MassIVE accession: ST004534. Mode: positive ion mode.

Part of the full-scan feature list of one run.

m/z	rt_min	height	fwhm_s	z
376.319	0.22	5.2e5	9	-
357.300	0.22	1.6e5	9	-
371.238	0.22	1.4e5	9	-
363.199	0.22	1.3e5	9	-
388.255	0.22	6.7e4	9	-
358.248	0.22	6.7e4	9	-
365.105	0.22	5.7e4	9	-
389.215	0.22	5.5e4	9	-
358.308	0.23	2.7e5	9	-
399.358	0.23	1.8e5	9	-
391.284	0.25	3.4e5	9	-
390.297	0.25	2.4e5	9	-
375.249	0.25	1.1e5	9	-
379.268	0.25	1.1e5	9	-
370.387	0.25	9.5e4	9	-
364.260	0.25	8.7e4	9	-
393.259	0.25	8.0e4	9	-
380.287	0.25	7.3e4	9	-
377.215	0.26	2.6e5	9	1
355.070	0.26	2.2e5	9	-
387.310	0.26	1.1e5	9	-
364.248	0.26	9.5e4	9	-
372.102	0.26	8.2e4	9	-
350.305	0.26	7.9e4	9	-
372.330	0.26	7.8e4	9	-
381.351	0.26	6.5e4	9	-
397.383	0.27	1.2e5	9	-
353.324	0.27	9.6e4	9	-
353.295	0.27	8.1e4	8	-
398.275	0.28	3.7e5	9	-
384.361	0.28	1.0e5	9	1
388.341	0.28	6.7e4	9	-
381.331	0.29	1.3e5	9	1
372.362	0.29	1.2e5	9	-
350.243	0.29	1.0e5	9	-
358.398	0.29	6.8e4	9	-
366.281	0.29	6.2e4	9	-
368.425	0.30	3.2e5	9	1
369.383	0.30	3.1e5	9	-
366.373	0.30	1.9e5	9	-
396.395	0.30	1.6e5	9	1
388.356	0.30	1.0e5	9	1
398.326	0.30	9.3e4	9	-
358.393	0.30	5.9e4	9	-
392.313	0.32	2.8e5	9	1
385.347	0.32	2.6e5	9	-
356.289	0.32	1.6e5	9	-
375.306	0.32	1.5e5	9	-
368.316	0.32	1.1e5	9	-
370.295	0.32	1.1e5	9	1
384.334	0.32	8.5e4	9	-
376.962	0.32	7.1e4	9	-
365.157	0.33	2.3e5	9	-
397.329	0.33	9.8e4	9	-
372.259	0.33	7.2e4	9	-
353.229	0.33	6.6e4	9	-
358.228	0.34	6.9e5	9	1
361.219	0.34	3.0e5	9	-
363.174	0.34	2.0e5	9	-
354.337	0.34	1.9e5	9	-
389.251	0.34	1.7e5	9	1
380.350	0.34	1.1e5	9	-
350.987	0.34	6.2e4	9	-
376.297	0.35	4.7e5	9	1
383.202	0.35	1.7e5	9	-
361.194	0.35	1.7e5	9	-
384.144	0.35	1.0e5	9	-
401.267	0.49	7.5e4	9	-
411.250	0.49	7.3e4	9	1
422.325	0.51	7.3e4	9	-
403.307	0.51	7.0e4	9	-
401.344	0.52	1.5e5	9	-
481.365	0.60	1.0e5	9	1
463.378	0.61	7.2e4	9	-
478.866	0.63	2.5e5	9	1
467.334	0.65	1.3e5	9	-
465.355	0.65	7.6e4	9	1
478.330	0.66	1.0e5	9	-
491.247	0.66	7.7e4	9	-
481.424	0.66	7.3e4	9	1
496.444	0.67	1.8e5	9	-
485.360	0.67	1.4e5	9	1
478.382	0.67	1.3e5	9	-
497.277	0.67	1.1e5	9	1
491.373	0.67	9.6e4	9	-
489.357	0.67	7.7e4	9	-
485.275	0.67	6.6e4	9	1
479.372	0.67	6.5e4	9	-
463.355	0.68	1.9e5	9	-
465.394	0.68	1.1e5	9	-
495.569	0.68	1.1e5	9	1
508.407	0.72	2.5e5	9	-
509.548	0.72	2.3e5	9	-
503.334	0.72	2.3e5	9	-
526.483	0.72	2.1e5	9	-
523.325	0.72	2.0e5	9	-
511.564	0.72	5.6e4	5	-
513.356	0.73	3.8e5	9	-
503.246	0.73	2.4e5	9	1
534.532	0.73	1.6e5	9	-
526.431	0.73	9.4e4	9	-
532.491	0.73	7.4e4	9	-
510.387	0.73	6.3e4	6	-
510.282	0.74	2.3e5	9	-
533.383	0.74	1.3e5	9	-
501.304	0.74	9.7e4	9	-
536.403	0.74	7.9e4	9	-
501.087	0.74	7.9e4	9	-
500.381	0.74	6.9e4	9	-
533.922	0.74	6.6e4	6	-
501.336	0.74	6.0e4	9	-
508.442	0.76	1.9e5	9	-
504.321	0.76	1.8e5	9	-
524.541	0.76	1.0e5	9	-
515.480	0.76	7.9e4	9	-
544.512	0.76	7.6e4	8	-
543.329	0.76	6.0e4	5	-
518.238	0.76	5.8e4	6	-
532.408	0.77	3.3e5	9	-
515.374	0.77	2.3e5	9	-
507.513	0.77	2.0e5	9	-
538.398	0.77	1.9e5	9	-
527.410	0.77	1.9e5	9	-
505.498	0.77	1.4e5	9	1
500.454	0.77	1.3e5	9	-
539.409	0.77	1.2e5	9	-
517.271	0.77	1.2e5	9	-
505.352	0.77	8.2e4	9	-
527.334	0.77	7.6e4	9	-
518.352	0.77	7.4e4	9	-
530.258	0.77	7.4e4	9	-
533.455	0.78	4.9e5	9	1
547.544	0.78	1.0e5	9	-
517.462	0.78	9.1e4	9	-
548.235	0.78	8.6e4	9	-
540.475	0.78	7.0e4	9	-
522.386	0.78	7.0e4	9	-
525.394	0.78	6.9e4	8	-
524.286	0.78	6.7e4	9	-
526.377	0.78	6.6e4	9	-
532.514	0.78	5.6e4	8	-
536.475	0.79	8.3e5	9	-
524.453	0.79	3.6e5	9	-
503.373	0.79	3.2e5	9	-
505.424	0.79	2.7e5	9	1
547.432	0.79	2.7e5	9	-
521.415	0.79	2.0e5	9	-
540.447	0.79	1.7e5	9	-
530.296	0.79	1.5e5	9	-
500.301	0.79	1.5e5	9	-
521.529	0.79	1.2e5	9	-
511.322	0.79	1.2e5	9	-
537.286	0.79	1.1e5	9	1
530.392	0.79	1.1e5	9	-
549.560	0.79	9.7e4	9	-
539.446	0.79	8.8e4	9	-
519.513	0.79	7.8e4	9	-
509.419	0.79	6.7e4	6	-
524.308	0.79	6.6e4	4	-
519.367	0.79	6.5e4	6	-
534.387	0.79	6.2e4	9	-
523.249	0.79	6.1e4	9	-
520.444	0.80	5.2e5	9	-
531.440	0.80	4.0e5	9	-
538.593	0.80	2.4e5	9	-
542.428	0.80	1.5e5	9	-
501.356	0.80	1.4e5	9	-
532.261	0.80	1.2e5	9	-
534.886	0.80	9.5e4	8	-
524.396	0.80	7.2e4	9	-
533.493	0.80	7.1e4	9	-
545.527	0.80	6.5e4	9	-
505.389	0.82	7.7e5	9	-
516.266	0.82	4.0e5	9	-
546.424	0.82	3.2e5	9	-
545.384	0.82	2.2e5	9	-
549.414	0.82	2.0e5	9	-
516.413	0.82	1.8e5	9	-
501.395	0.82	1.5e5	9	1
501.465	0.82	1.3e5	9	-
507.257	0.82	1.2e5	9	-
502.377	0.82	1.2e5	9	-
525.289	0.82	1.1e5	9	-
539.370	0.82	9.3e4	9	-
511.358	0.82	8.9e4	9	-
503.267	0.82	7.3e4	9	-
503.482	0.82	7.2e4	9	-
537.167	0.82	5.7e4	9	-
516.448	0.82	5.6e4	7	-
538.881	0.83	3.7e5	9	-
542.490	0.83	2.4e5	9	-
534.347	0.83	1.8e5	9	-
536.436	0.83	1.5e5	9	-
514.359	0.83	1.4e5	9	-
508.582	0.83	1.3e5	9	-
528.412	0.83	1.2e5	9	-
530.373	0.83	9.7e4	9	-
513.253	0.83	8.1e4	9	-
526.519	0.83	8.0e4	9	-
529.404	0.83	7.4e4	9	-
